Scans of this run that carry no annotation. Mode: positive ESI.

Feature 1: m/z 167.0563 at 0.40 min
strong (>30%): 133.013 151.025
medium (5-30%): 73.047 75.028 84.960 93.037 102.970 115.006 124.086 134.010 138.984 149.046 153.022

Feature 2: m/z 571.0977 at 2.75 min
strong (>30%): 301.073
medium (5-30%): 156.007 226.022 293.013 295.113 302.075 303.072
weak (<5%): 106.053 294.013 295.156 352.947

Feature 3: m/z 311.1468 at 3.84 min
strong (>30%): 108.046 156.012 156.076
medium (5-30%): 121.105 155.067 157.015 157.081 173.059 218.024 237.113 245.101 251.124 309.126 309.174

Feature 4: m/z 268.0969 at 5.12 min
strong (>30%): 184.113 212.106 268.097
medium (5-30%): 123.083 185.117 213.107
weak (<5%): 119.084 139.080 196.113 209.082

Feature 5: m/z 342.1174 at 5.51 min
strong (>30%): 268.096
medium (5-30%): 212.107 258.079 269.100 276.091 286.108 298.072 314.086 316.083 328.099 334.097 342.119
weak (<5%): 294.103 315.090

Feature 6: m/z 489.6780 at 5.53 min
strong (>30%): 268.097 328.101 342.117
medium (5-30%): 269.101 286.107 305.083 314.086 316.085 319.094 333.111 334.098 343.118 378.085 388.106

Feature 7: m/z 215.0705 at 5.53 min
strong (>30%): 184.111 212.108
medium (5-30%): 84.998 103.009 156.079 213.109
weak (<5%): 121.017 190.051

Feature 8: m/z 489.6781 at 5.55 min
strong (>30%): 268.097 314.086 328.103 342.118
medium (5-30%): 269.102 319.097 329.104 333.110 334.099 336.120 343.118 388.108 389.110 489.681

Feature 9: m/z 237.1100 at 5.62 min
strong (>30%): 105.071 111.045 119.085 121.102 145.019 184.113 212.108

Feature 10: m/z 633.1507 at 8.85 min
strong (>30%): 633.149
medium (5-30%): 123.042 137.058 181.082 195.098 197.079 209.078 237.107 255.120 309.171 313.163 329.158 357.067 631.320

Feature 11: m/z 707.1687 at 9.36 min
strong (>30%): 707.170
medium (5-30%): 123.041 137.056 181.086 197.079 329.161 357.067
weak (<5%): 193.084 209.078 237.111 255.120 269.138 301.059 356.071

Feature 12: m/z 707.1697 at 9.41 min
strong (>30%): 707.168
medium (5-30%): 123.043 137.058 195.098 197.079 209.077 211.095 223.095 255.121 269.136 329.160 387.194 399.199 705.390

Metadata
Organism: Ceratotherium simum simum
Mass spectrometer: maXis
Preparation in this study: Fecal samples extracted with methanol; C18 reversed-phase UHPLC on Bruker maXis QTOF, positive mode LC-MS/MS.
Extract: methanol
Material: standard mix
Method: C18 UHPLC, Bruker maXis QTOF, positive mode
Run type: standard
Title: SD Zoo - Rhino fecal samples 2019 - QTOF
